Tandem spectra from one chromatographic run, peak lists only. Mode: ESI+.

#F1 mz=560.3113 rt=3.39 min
- Dominant, above 50% of base peak: 337.1045 / 560.3164
- Major, 15-50%: 89.0600 / 124.0777 / 133.0846 / 177.1144
- Minor, 4-15%: 102.0677 / 149.0620 / 199.1286 / 243.1497 / 338.1021 / 349.1979 / 351.1789 / 351.2075 / 557.3010 / 557.7972 / 557.8475 / 558.3344

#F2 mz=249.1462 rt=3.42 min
- Dominant, above 50% of base peak: 249.1465
- Minor, 4-15%: 215.0115
- Trace, below 4%: 82.0806 / 113.0920 / 125.0062 / 138.9788 / 142.0583 / 162.8939 / 181.0818 / 186.0520 / 196.0622 / 203.1775 / 206.2303 / 218.1074 / 219.0478 / 219.1151 / 225.0949 / 228.0997

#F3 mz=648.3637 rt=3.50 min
- Dominant, above 50% of base peak: 337.1046
- Major, 15-50%: 648.3623
- Minor, 4-15%: 338.1060 / 645.8864
- Trace, below 4%: 133.0878 / 144.0779 / 197.0131 / 233.0708 / 234.0705 / 276.1593 / 335.1798 / 337.1999 / 365.1340 / 637.3704 / 637.8719 / 638.3600 / 645.3508 / 646.3622

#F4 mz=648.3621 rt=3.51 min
- Dominant, above 50% of base peak: 337.1055
- Major, 15-50%: 338.1058 / 648.3605
- Minor, 4-15%: 133.0864 / 645.8910 / 646.3792
- Trace, below 4%: 89.0586 / 149.0622 / 283.1696 / 309.1620 / 315.1305 / 335.1870 / 335.2167 / 339.1120 / 637.3447 / 637.3805 / 637.8675 / 645.3669

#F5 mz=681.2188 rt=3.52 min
- Dominant, above 50% of base peak: 337.1046 / 365.1368
- Major, 15-50%: 123.0422 / 137.0586 / 165.0546 / 179.0711 / 366.1403
- Minor, 4-15%: 122.0377 / 338.1092 / 367.2073 / 499.1623
- Trace, below 4%: 164.0505 / 180.0688 / 315.0836 / 365.1958 / 367.1615 / 633.2103 / 678.8771

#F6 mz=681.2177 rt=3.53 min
- Dominant, above 50% of base peak: 337.1057 / 365.1353
- Major, 15-50%: 137.0596 / 165.0566 / 366.1367
- Minor, 4-15%: 123.0439 / 179.0674 / 180.0730 / 181.0642 / 337.1977 / 338.1071 / 365.1924 / 367.1442 / 367.1876 / 367.2005 / 499.1596 / 678.8822 / 681.2136

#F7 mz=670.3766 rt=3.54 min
- Dominant, above 50% of base peak: 670.3802
- Major, 15-50%: 133.0828 / 337.1081 / 667.8999
- Minor, 4-15%: 89.0595 / 137.0994 / 307.1401 / 373.0939 / 462.1126 / 510.2119 / 520.1281 / 570.1891 / 659.3818 / 659.8705 / 659.9127 / 667.3103 / 667.3599 / 668.3773

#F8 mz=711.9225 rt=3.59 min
- Dominant, above 50% of base peak: 711.9283
- Major, 15-50%: 133.0896 / 197.0139 / 251.1398 / 353.1866 / 365.1385 / 366.1341 / 377.0582 / 450.2229 / 538.2638 / 653.4046 / 685.0953 / 709.9449
- Minor, 4-15%: 177.1141 / 288.1383 / 360.0169 / 553.5566 / 702.4305

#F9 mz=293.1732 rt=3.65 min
- Dominant, above 50% of base peak: 293.1721
- Minor, 4-15%: 83.0868 / 111.0811 / 123.0791 / 127.1134 / 169.0513 / 181.0485 / 195.1352 / 197.0183 / 209.1151 / 211.1670 / 215.0195 / 237.1147 / 257.1534 / 261.0445 / 271.0399 / 277.1774 / 291.1678

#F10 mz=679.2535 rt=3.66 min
- Dominant, above 50% of base peak: 365.1372
- Major, 15-50%: 337.1071
- Minor, 4-15%: 335.1813 / 337.2007 / 338.1112 / 351.2231 / 363.1817 / 366.1078 / 366.1407
- Trace, below 4%: 289.0898 / 361.1134 / 365.2016 / 366.0406 / 367.1266 / 369.0826 / 411.0993 / 431.0164 / 643.1959

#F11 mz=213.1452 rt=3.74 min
- Dominant, above 50% of base peak: 213.1457
- Major, 15-50%: 150.0634
- Minor, 4-15%: 84.0879 / 94.0744 / 96.0844 / 105.0329 / 106.0359 / 124.1210 / 131.0518 / 136.1223 / 149.0606 / 152.0553 / 159.0660 / 170.0595 / 176.1460 / 195.0991 / 204.7899 / 210.9380

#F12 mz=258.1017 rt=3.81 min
- Dominant, above 50% of base peak: 258.1022
- Major, 15-50%: 105.0328 / 160.9897 / 163.0773 / 164.0765 / 191.0644 / 197.0088 / 215.0232
- Minor, 4-15%: 125.0940 / 149.0614 / 165.0819 / 179.0039 / 217.0222 / 218.0682 / 230.1165 / 238.0907 / 239.1263 / 248.1353

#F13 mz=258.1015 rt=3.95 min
- Dominant, above 50% of base peak: 258.1013
- Major, 15-50%: 105.0328 / 164.0778 / 197.0114 / 197.0818 / 215.0229
- Minor, 4-15%: 145.0722 / 160.9925 / 163.0753 / 179.0027 / 206.0896 / 209.0665 / 240.1327
- Trace, below 4%: 166.0561 / 177.0648 / 198.0143 / 198.0888 / 239.1266

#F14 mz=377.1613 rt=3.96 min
- Dominant, above 50% of base peak: 258.1020
- Minor, 4-15%: 179.0013 / 197.0123 / 197.0849 / 215.0225 / 259.1067 / 295.0826
- Trace, below 4%: 105.0325 / 145.0694 / 160.9915 / 191.0603 / 206.0889 / 209.0690 / 260.1016 / 277.0726 / 313.0939

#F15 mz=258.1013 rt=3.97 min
- Dominant, above 50% of base peak: 258.1020
- Major, 15-50%: 163.0761 / 197.0131 / 197.0824 / 206.0875 / 215.0228
- Minor, 4-15%: 105.0336 / 160.9900 / 164.0777 / 179.0027 / 209.0664 / 240.1308
- Trace, below 4%: 117.0899 / 118.0927 / 145.0696 / 166.0590 / 191.0575 / 216.0266

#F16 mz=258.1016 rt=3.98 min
- Dominant, above 50% of base peak: 258.1021
- Major, 15-50%: 163.0762 / 197.0128 / 197.0833 / 206.0892 / 215.0216
- Minor, 4-15%: 105.0335 / 117.0911 / 118.0939 / 160.9908 / 164.0791 / 179.0021 / 209.0672
- Trace, below 4%: 154.0779 / 191.0600 / 216.0291 / 239.1289 / 240.1366

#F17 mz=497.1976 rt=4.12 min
- Dominant, above 50% of base peak: 259.0935 / 261.1094
- Major, 15-50%: 497.1972
- Minor, 4-15%: 259.0384 / 260.0962 / 262.1125 / 437.1823
- Trace, below 4%: 119.0473 / 133.0956 / 175.1171 / 197.0108 / 223.1851 / 259.1593 / 261.0640 / 357.2261 / 377.1548 / 495.2265 / 495.3133

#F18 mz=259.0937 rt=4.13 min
- Dominant, above 50% of base peak: 259.0940

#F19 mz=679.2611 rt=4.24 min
- Dominant, above 50% of base peak: 365.1386
- Major, 15-50%: 337.1063 / 366.1422
- Minor, 4-15%: 338.1039 / 367.2156
- Trace, below 4%: 201.0904 / 243.1009 / 267.0919 / 286.1657 / 338.0541 / 339.1101 / 347.1872 / 351.2146 / 365.0807 / 365.2092 / 367.1378 / 419.9212 / 603.0873

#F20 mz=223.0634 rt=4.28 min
- Dominant, above 50% of base peak: 223.0634
- Major, 15-50%: 131.0828 / 202.1024 / 209.0134
- Minor, 4-15%: 81.0697 / 85.0270 / 95.0843 / 115.0728 / 116.0579 / 130.0737 / 173.0970 / 189.0236 / 190.9548 / 195.9662 / 200.9433 / 207.0356 / 208.0324 / 210.0079

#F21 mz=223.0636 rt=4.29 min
- Dominant, above 50% of base peak: 207.0337 / 223.0652
- Major, 15-50%: 95.0875 / 105.0316 / 111.0826 / 119.0174 / 123.0475 / 135.1159 / 142.0459 / 145.0855 / 156.0625 / 173.0528 / 178.9674 / 199.9995 / 205.0330 / 209.0120 / 210.0084 / 211.1129

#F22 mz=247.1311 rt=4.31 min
- Dominant, above 50% of base peak: 247.1324
- Minor, 4-15%: 105.0310 / 138.0594 / 152.0639 / 155.0868 / 168.0636 / 171.0674 / 175.0835 / 179.0246 / 182.1522 / 193.0960 / 197.0071 / 202.0446 / 211.1173 / 221.0814 / 226.1210 / 227.1036 / 231.0934

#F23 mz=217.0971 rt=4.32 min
- Dominant, above 50% of base peak: 217.1004
- Major, 15-50%: 105.0330 / 204.0618 / 215.0193
- Minor, 4-15%: 84.9559 / 119.0017 / 145.0319 / 154.9377 / 155.0808 / 173.1314 / 176.9960 / 179.0020 / 180.0027 / 195.0505 / 197.0206 / 198.0262 / 205.1163
- Trace, below 4%: 139.0719

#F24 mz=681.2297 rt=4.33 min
- Dominant, above 50% of base peak: 365.1376
- Major, 15-50%: 337.1024 / 367.1104
- Minor, 4-15%: 229.0743 / 338.1103 / 351.2197 / 365.0733 / 366.1414
- Trace, below 4%: 166.0897 / 247.0890 / 249.1386 / 274.7636 / 352.2179 / 365.0260 / 368.1190 / 368.2104 / 369.1192 / 461.6613

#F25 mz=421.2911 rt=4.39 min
- Dominant, above 50% of base peak: 421.2936
- Major, 15-50%: 419.2349
- Minor, 4-15%: 145.0148 / 180.9874 / 181.0810 / 211.0680 / 217.1470 / 253.0235 / 269.1099 / 273.0630 / 279.0685 / 343.1897 / 354.8661 / 358.6517 / 361.2334 / 364.0869 / 367.8584 / 403.2750

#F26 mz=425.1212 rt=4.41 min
- Dominant, above 50% of base peak: 425.1216
- Major, 15-50%: 423.2340
- Minor, 4-15%: 80.9478 / 127.0760 / 163.0799 / 180.9927 / 227.1229 / 290.1564 / 365.1402 / 390.6645 / 423.1658
- Trace, below 4%: 141.0960 / 189.0362 / 199.0062 / 237.0470 / 342.1443 / 381.2985 / 405.2648

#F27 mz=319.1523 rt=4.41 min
- Dominant, above 50% of base peak: 319.1498
- Major, 15-50%: 149.0623 / 151.0630 / 278.1500
- Minor, 4-15%: 97.0612 / 117.0686 / 136.9302 / 141.0935 / 151.0384 / 159.1097 / 197.0191 / 197.1139 / 210.0985 / 244.1252 / 251.0818 / 274.1539 / 303.1971 / 304.0479

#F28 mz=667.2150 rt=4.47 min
- Dominant, above 50% of base peak: 353.0988
- Major, 15-50%: 337.1044 / 354.1032
- Minor, 4-15%: 338.1065
- Trace, below 4%: 78.0551 / 91.8870 / 192.8890 / 335.2167 / 337.0485 / 337.2035 / 340.1391 / 347.1733 / 351.2176 / 355.1051 / 479.0700 / 592.7338 / 665.3020 / 665.3438

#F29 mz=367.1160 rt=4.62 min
- Dominant, above 50% of base peak: 365.1369
- Major, 15-50%: 367.1157
- Trace, below 4%: 105.0346 / 121.0968 / 123.0786 / 168.1909 / 183.0508 / 188.0483 / 202.1057 / 211.0869 / 212.0950 / 244.0916 / 267.1252 / 300.8842 / 306.1406 / 310.1655 / 323.1535 / 347.2586

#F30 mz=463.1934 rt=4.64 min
- Dominant, above 50% of base peak: 463.1929
- Minor, 4-15%: 347.1101 / 461.2144 / 461.2701
- Trace, below 4%: 122.1015 / 201.1284 / 233.0612 / 234.0869 / 243.9090 / 295.2136 / 310.0880 / 333.1536 / 334.1051 / 348.1157 / 351.1982 / 394.0531 / 404.2489 / 443.2778

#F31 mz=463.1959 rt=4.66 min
- Dominant, above 50% of base peak: 463.1960
- Major, 15-50%: 347.1086
- Minor, 4-15%: 461.2400
- Trace, below 4%: 135.0450 / 135.0831 / 221.1244 / 225.1156 / 261.1135 / 269.1663 / 287.9144 / 343.6578 / 348.1129 / 365.1602 / 426.3004 / 438.5124 / 460.3192 / 460.7199 / 461.3102

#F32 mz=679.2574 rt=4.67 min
- Dominant, above 50% of base peak: 337.1033 / 365.1362
- Major, 15-50%: 338.1077
- Minor, 4-15%: 365.0905 / 366.1405 / 367.1454 / 367.1687 / 379.2120
- Trace, below 4%: 227.1320 / 233.0801 / 257.2035 / 326.1360 / 337.2506 / 365.2631 / 374.8722 / 377.1931 / 387.2077 / 677.3864

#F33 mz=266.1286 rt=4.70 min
- Dominant, above 50% of base peak: 154.0020 / 163.0077 / 182.0338 / 191.0372 / 210.0677 / 238.0998
- Major, 15-50%: 126.0069 / 140.0052 / 155.0479 / 172.9756 / 190.9883 / 201.0436 / 208.9957 / 211.1126 / 219.0592 / 237.0659 / 247.0538 / 249.1515

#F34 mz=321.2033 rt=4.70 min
- Dominant, above 50% of base peak: 321.2033
- Minor, 4-15%: 113.0843 / 117.0674 / 151.0761 / 153.0945 / 163.0710 / 173.9784 / 190.9663 / 191.0599 / 193.0001 / 219.0326 / 232.1044 / 238.1389 / 261.9438 / 262.1244 / 301.0964 / 305.2129 / 319.1820

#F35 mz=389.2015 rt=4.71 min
- Dominant, above 50% of base peak: 266.1266
- Major, 15-50%: 210.0673 / 219.0534 / 238.0992 / 363.0646
- Minor, 4-15%: 149.0120 / 149.0595 / 163.0072 / 172.9737 / 182.0400 / 201.0436 / 217.1190 / 219.0791 / 247.1023 / 275.1194 / 321.1373 / 387.1803 / 389.1967

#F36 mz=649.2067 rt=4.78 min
- Dominant, above 50% of base peak: 337.1052
- Major, 15-50%: 338.1094
- Minor, 4-15%: 335.0892
- Trace, below 4%: 245.1567 / 265.1295 / 333.2062 / 334.2039 / 335.2262 / 336.0928 / 468.2514 / 647.4069

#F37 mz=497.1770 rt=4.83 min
- Dominant, above 50% of base peak: 497.1817
- Major, 15-50%: 381.0947 / 495.1974 / 495.2901
- Minor, 4-15%: 135.1198 / 183.1030 / 200.1126 / 226.8768 / 233.0725 / 261.1077 / 269.2451 / 337.0538 / 341.1143 / 394.8581 / 435.0952 / 475.1722 / 479.1906 / 480.3230

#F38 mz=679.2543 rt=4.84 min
- Dominant, above 50% of base peak: 337.1053 / 365.1343
- Minor, 4-15%: 338.1110 / 366.1415 / 367.1470 / 677.3262
- Trace, below 4%: 89.0580 / 195.0854 / 196.1186 / 245.2100 / 258.1236 / 283.1266 / 315.0448 / 335.2162 / 363.1765 / 649.8799 / 654.2079 / 677.4380

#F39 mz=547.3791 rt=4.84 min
- Dominant, above 50% of base peak: 337.1039
- Major, 15-50%: 307.0901 / 338.1059 / 545.3469 / 547.3813
- Minor, 4-15%: 89.0639 / 149.0607 / 173.0607 / 190.0994 / 233.0765 / 235.0967 / 253.1806 / 261.1006 / 337.0650 / 391.1966 / 469.0625 / 501.3060 / 545.2210

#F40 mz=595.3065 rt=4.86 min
- Dominant, above 50% of base peak: 308.0959 / 595.3048
- Major, 15-50%: 117.0901 / 307.0931 / 335.2257 / 337.1063 / 365.1347 / 592.4093 / 593.3348
- Minor, 4-15%: 123.0444 / 175.1320 / 183.7921 / 237.1111 / 279.1569 / 310.1181 / 435.2285 / 503.5636 / 574.0161

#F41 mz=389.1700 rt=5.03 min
- Dominant, above 50% of base peak: 389.1722
- Minor, 4-15%: 93.0685 / 163.0786 / 210.1370 / 213.0301 / 215.0223 / 220.9781 / 263.0933 / 308.0977 / 309.2718 / 325.2514 / 328.9007 / 333.1212 / 355.2680 / 362.1726 / 371.2637 / 372.2396 / 387.1924

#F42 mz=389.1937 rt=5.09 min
- Dominant, above 50% of base peak: 389.1959
- Minor, 4-15%: 233.0821 / 266.2247 / 347.0068
- Trace, below 4%: 106.0320 / 140.0440 / 149.0212 / 163.0429 / 225.1074 / 228.9112 / 236.9829 / 267.0636 / 268.8875 / 271.1534 / 299.0598 / 316.1734 / 351.1817 / 352.9279

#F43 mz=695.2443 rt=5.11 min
- Dominant, above 50% of base peak: 381.1318
- Major, 15-50%: 337.1077
- Minor, 4-15%: 338.1053 / 382.1301
- Trace, below 4%: 127.0776 / 163.0744 / 229.1708 / 255.0915 / 309.1223 / 317.8619 / 335.2188 / 336.2247 / 341.1742 / 349.2088 / 365.1401 / 381.2130 / 383.1332 / 389.1880

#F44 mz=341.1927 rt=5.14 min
- Dominant, above 50% of base peak: 163.0753 / 341.1920
- Major, 15-50%: 105.0346 / 339.1040
- Minor, 4-15%: 79.0547 / 106.0324 / 112.0219 / 121.0680 / 137.0981 / 143.0869 / 171.0618 / 246.9904 / 270.1573 / 283.0931 / 293.2106 / 303.2369 / 311.0775 / 319.0465

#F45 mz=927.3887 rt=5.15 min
- Dominant, above 50% of base peak: 927.3834
- Minor, 4-15%: 219.1175 / 365.2167 / 567.2608 / 627.2802 / 747.3175 / 807.3513 / 867.3612 / 868.3716 / 923.0121 / 924.0142
- Trace, below 4%: 185.0981 / 305.1882 / 425.2368 / 591.3291 / 677.9796 / 840.6112 / 922.9333

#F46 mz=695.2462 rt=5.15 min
- Dominant, above 50% of base peak: 381.1314
- Major, 15-50%: 337.1049
- Minor, 4-15%: 338.1072 / 382.1359
- Trace, below 4%: 83.0867 / 259.0976 / 293.1911 / 321.0944 / 335.2239 / 337.2021 / 338.0659 / 339.2278 / 365.1371 / 371.2146 / 379.1075 / 383.1463 / 395.1620 / 693.4412

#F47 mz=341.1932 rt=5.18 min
- Dominant, above 50% of base peak: 163.0753 / 341.1967
- Major, 15-50%: 105.0344
- Minor, 4-15%: 143.0662 / 149.0605 / 164.0775 / 220.9220 / 225.1914 / 243.1959 / 262.0890 / 285.1694 / 323.2129 / 338.0975 / 339.1067 / 339.2502
- Trace, below 4%: 161.0928 / 325.2591 / 339.1747

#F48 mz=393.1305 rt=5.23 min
- Dominant, above 50% of base peak: 393.1300
- Major, 15-50%: 123.0402 / 391.2092 / 391.2434
- Minor, 4-15%: 85.0660 / 96.0419 / 121.1026 / 137.0584 / 157.0935 / 173.1277 / 176.9924 / 200.9206 / 237.2021 / 311.1270 / 329.1757 / 339.2317 / 346.1342 / 391.0258

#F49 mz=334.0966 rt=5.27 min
- Dominant, above 50% of base peak: 149.0597
- Major, 15-50%: 334.0974
- Minor, 4-15%: 105.0338 / 150.0630
- Trace, below 4%: 151.0658 / 179.0022 / 197.0132 / 215.0232

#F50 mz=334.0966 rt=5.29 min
- Dominant, above 50% of base peak: 149.0596
- Major, 15-50%: 334.0979
- Minor, 4-15%: 105.0335 / 150.0630
- Trace, below 4%: 151.0651 / 179.0023 / 197.0130 / 215.0236

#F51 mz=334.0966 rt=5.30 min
- Dominant, above 50% of base peak: 149.0597
- Major, 15-50%: 334.0977
- Minor, 4-15%: 105.0336 / 150.0630 / 197.0134 / 215.0230
- Trace, below 4%: 106.0362 / 151.0648 / 160.9924 / 179.0030 / 285.0649

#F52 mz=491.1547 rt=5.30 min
- Dominant, above 50% of base peak: 334.0971
- Major, 15-50%: 149.0598
- Minor, 4-15%: 105.0335 / 197.0124 / 215.0237 / 335.0998 / 475.1071
- Trace, below 4%: 150.0628 / 160.9915 / 179.0022 / 267.0544 / 285.0649 / 336.0962 / 345.0663 / 371.0807 / 389.0915 / 476.1088

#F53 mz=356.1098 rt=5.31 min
- Dominant, above 50% of base peak: 149.0601
- Major, 15-50%: 105.0338 / 356.1115
- Minor, 4-15%: 197.0114 / 215.0230 / 311.0827
- Trace, below 4%: 99.0816 / 134.0271 / 135.1098 / 160.9879 / 179.0034 / 207.1390 / 217.0645 / 267.0528 / 285.0664 / 299.0548 / 312.0769 / 321.2166

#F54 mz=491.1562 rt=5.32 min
- Dominant, above 50% of base peak: 334.0973
- Major, 15-50%: 149.0594
- Minor, 4-15%: 105.0339 / 197.0124 / 215.0239 / 335.0995 / 475.1076
- Trace, below 4%: 150.0630 / 160.9915 / 179.0020 / 267.0562 / 285.0650 / 336.0978 / 345.0676 / 371.0793 / 389.0882 / 476.1094

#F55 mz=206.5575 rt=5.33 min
- Dominant, above 50% of base peak: 105.0332
- Major, 15-50%: 165.1139 / 195.0493 / 197.0102 / 204.0527
- Minor, 4-15%: 106.0404 / 148.0889 / 179.0019
- Trace, below 4%: 77.0409 / 95.0503 / 124.0908 / 166.0967 / 168.9944 / 184.0067 / 185.9385 / 189.1631 / 194.1046 / 197.9816

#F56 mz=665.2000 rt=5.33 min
- Dominant, above 50% of base peak: 337.1053
- Major, 15-50%: 353.0798
- Minor, 4-15%: 149.0575 / 338.1111 / 339.1111 / 351.0859 / 351.1231 / 355.2197 / 373.2255
- Trace, below 4%: 89.0623 / 334.0982 / 337.0458 / 337.2118 / 351.2137 / 354.0857 / 355.0760 / 459.2616 / 663.2772

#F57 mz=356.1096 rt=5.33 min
- Dominant, above 50% of base peak: 149.0599
- Major, 15-50%: 105.0325 / 356.1097
- Minor, 4-15%: 77.0349 / 150.0611 / 163.0260 / 179.0018 / 197.0107 / 215.0217 / 247.0787 / 287.3320 / 291.2292 / 299.0615 / 337.2474
- Trace, below 4%: 95.0865 / 235.0899 / 253.0453 / 337.2048

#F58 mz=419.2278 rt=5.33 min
- Dominant, above 50% of base peak: 141.0185 / 169.0125 / 187.0230 / 215.0215 / 271.0804
- Major, 15-50%: 123.0088 / 149.0586 / 159.0287 / 188.0251 / 243.0883 / 299.1559
- Minor, 4-15%: 225.0784 / 262.0890 / 280.2795 / 327.1547 / 328.1501 / 352.1883 / 417.2179

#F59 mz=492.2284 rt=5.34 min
- Dominant, above 50% of base peak: 334.0974
- Major, 15-50%: 149.0593
- Minor, 4-15%: 105.0335 / 197.0122 / 215.0224 / 335.1001 / 371.0808 / 475.1065
- Trace, below 4%: 160.9923 / 179.0011 / 267.0555 / 285.0648 / 335.1697 / 335.6724 / 336.0956 / 389.0901 / 476.1110

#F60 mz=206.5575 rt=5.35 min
- Dominant, above 50% of base peak: 105.0333
- Major, 15-50%: 165.1145 / 179.0023 / 195.0467
- Minor, 4-15%: 81.0727 / 84.9562 / 106.0350 / 119.0569 / 124.0930 / 125.0742 / 148.0852 / 150.9870 / 166.0869 / 172.1066 / 189.1060 / 191.0613 / 197.0145 / 198.0169

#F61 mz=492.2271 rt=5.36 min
- Dominant, above 50% of base peak: 334.0968
- Major, 15-50%: 149.0596
- Minor, 4-15%: 105.0331 / 197.0134 / 215.0249 / 335.1000 / 371.0809 / 475.1047
- Trace, below 4%: 106.0363 / 150.0634 / 160.9897 / 179.0008 / 267.0537 / 285.0648 / 336.0918 / 345.0661 / 389.0916 / 476.1125

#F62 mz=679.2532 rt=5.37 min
- Dominant, above 50% of base peak: 337.1053 / 365.1364
- Major, 15-50%: 366.1396
- Minor, 4-15%: 338.1084 / 677.4422
- Trace, below 4%: 149.1328 / 263.2402 / 331.1706 / 332.9189 / 334.0992 / 339.1118 / 363.1165 / 363.2141 / 364.1353 / 365.2294 / 367.1363 / 451.0313

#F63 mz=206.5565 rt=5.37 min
- Dominant, above 50% of base peak: 105.0332
- Major, 15-50%: 165.1129 / 197.0134 / 204.0535
- Minor, 4-15%: 79.0598 / 83.0593 / 103.0504 / 106.0347 / 119.0873 / 124.0901 / 148.0729 / 148.0864 / 159.1148 / 168.9989 / 177.0019 / 179.0019 / 195.0119 / 195.0480

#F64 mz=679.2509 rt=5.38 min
- Dominant, above 50% of base peak: 337.1046 / 365.1354
- Major, 15-50%: 366.1404
- Minor, 4-15%: 338.1078
- Trace, below 4%: 149.0601 / 251.0347 / 335.0986 / 339.0969 / 355.2186 / 363.1310 / 365.2365 / 367.1525 / 661.3779 / 677.3425 / 677.4526

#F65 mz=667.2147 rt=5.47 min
- Dominant, above 50% of base peak: 337.1046
- Major, 15-50%: 338.1091 / 339.2504
- Minor, 4-15%: 233.0781 / 353.1000 / 355.2157 / 373.2247 / 391.2319
- Trace, below 4%: 118.0906 / 337.2108 / 337.2305 / 339.1133 / 340.2430 / 351.2142 / 353.0614 / 354.1042 / 392.2556 / 665.3445

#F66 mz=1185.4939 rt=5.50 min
- Dominant, above 50% of base peak: 1185.4943
- Major, 15-50%: 1065.4487
- Minor, 4-15%: 167.0872 / 179.0874 / 825.3810 / 1066.4471 / 1125.4839 / 1126.4780
- Trace, below 4%: 253.0448 / 384.2444 / 503.2753 / 563.3122 / 765.3689 / 886.4044 / 945.4231 / 1005.4280 / 1006.4355 / 1007.4301

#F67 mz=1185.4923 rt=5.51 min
- Dominant, above 50% of base peak: 1185.4983
- Minor, 4-15%: 945.4157 / 1005.4283 / 1065.4598 / 1066.4563 / 1125.4764 / 1126.4783
- Trace, below 4%: 303.1888 / 443.2560 / 461.2700 / 765.3463 / 766.3582 / 826.3633 / 834.7606 / 885.3912 / 946.4058 / 1067.4846 / 1127.4691

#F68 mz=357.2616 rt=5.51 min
- Dominant, above 50% of base peak: 357.2606
- Minor, 4-15%: 142.1629 / 155.1155 / 235.0912 / 355.2856
- Trace, below 4%: 119.0882 / 149.0585 / 163.0752 / 190.1675 / 211.1319 / 258.1166 / 267.0742 / 271.0540 / 287.2390 / 288.9182 / 304.1370 / 314.6724 / 337.2360

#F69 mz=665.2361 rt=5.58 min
- Dominant, above 50% of base peak: 337.1044 / 351.1202
- Major, 15-50%: 352.1233
- Minor, 4-15%: 338.1046
- Trace, below 4%: 254.1549 / 335.1269 / 339.1074 / 351.2175 / 353.1272

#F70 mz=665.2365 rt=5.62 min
- Dominant, above 50% of base peak: 337.1043 / 351.1207
- Major, 15-50%: 338.1091 / 352.1246
- Minor, 4-15%: 663.4236
- Trace, below 4%: 133.0861 / 335.1375 / 339.1169 / 351.0495 / 351.2172 / 353.1324 / 663.3159

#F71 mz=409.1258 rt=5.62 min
- Dominant, above 50% of base peak: 409.1292
- Minor, 4-15%: 80.0548 / 85.1001 / 111.0604 / 135.0795 / 149.0949 / 181.0552 / 207.0489 / 215.0373 / 219.0996 / 249.2080 / 253.1982 / 267.1875 / 268.8900 / 347.2162 / 380.1474 / 407.1523 / 407.2451

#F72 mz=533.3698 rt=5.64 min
- Dominant, above 50% of base peak: 533.3688
- Major, 15-50%: 149.0598
- Minor, 4-15%: 307.1231 / 531.3680
- Trace, below 4%: 89.0614 / 102.0681 / 193.0820 / 256.1111 / 303.1656 / 305.1060 / 324.1804 / 325.3281 / 329.1399 / 344.8105 / 419.9875 / 515.3505 / 530.2899 / 531.2758

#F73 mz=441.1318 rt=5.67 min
- Dominant, above 50% of base peak: 441.1263
- Minor, 4-15%: 133.0881 / 134.0838 / 144.1010 / 149.0604 / 163.0750 / 172.9543 / 227.1479 / 264.1114 / 287.0714 / 319.0915 / 334.0829 / 385.0506 / 385.3110 / 438.7683 / 439.1771
- Trace, below 4%: 105.0359 / 210.0631

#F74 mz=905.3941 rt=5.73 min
- Dominant, above 50% of base peak: 905.3887
- Major, 15-50%: 846.3696
- Minor, 4-15%: 126.0998 / 194.1060 / 209.1342 / 213.0894 / 237.0523 / 347.1807 / 407.9981 / 424.1058 / 462.1836 / 515.2504 / 725.3228 / 746.3309 / 785.3380 / 808.1046 / 845.3675 / 901.5443

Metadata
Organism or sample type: Homo sapiens
MS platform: maXis
Preparation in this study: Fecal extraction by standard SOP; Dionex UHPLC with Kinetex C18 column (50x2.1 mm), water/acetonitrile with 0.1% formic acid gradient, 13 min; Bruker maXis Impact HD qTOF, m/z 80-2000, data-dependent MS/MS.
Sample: material: feces
Study: Danone fermentation study
MassIVE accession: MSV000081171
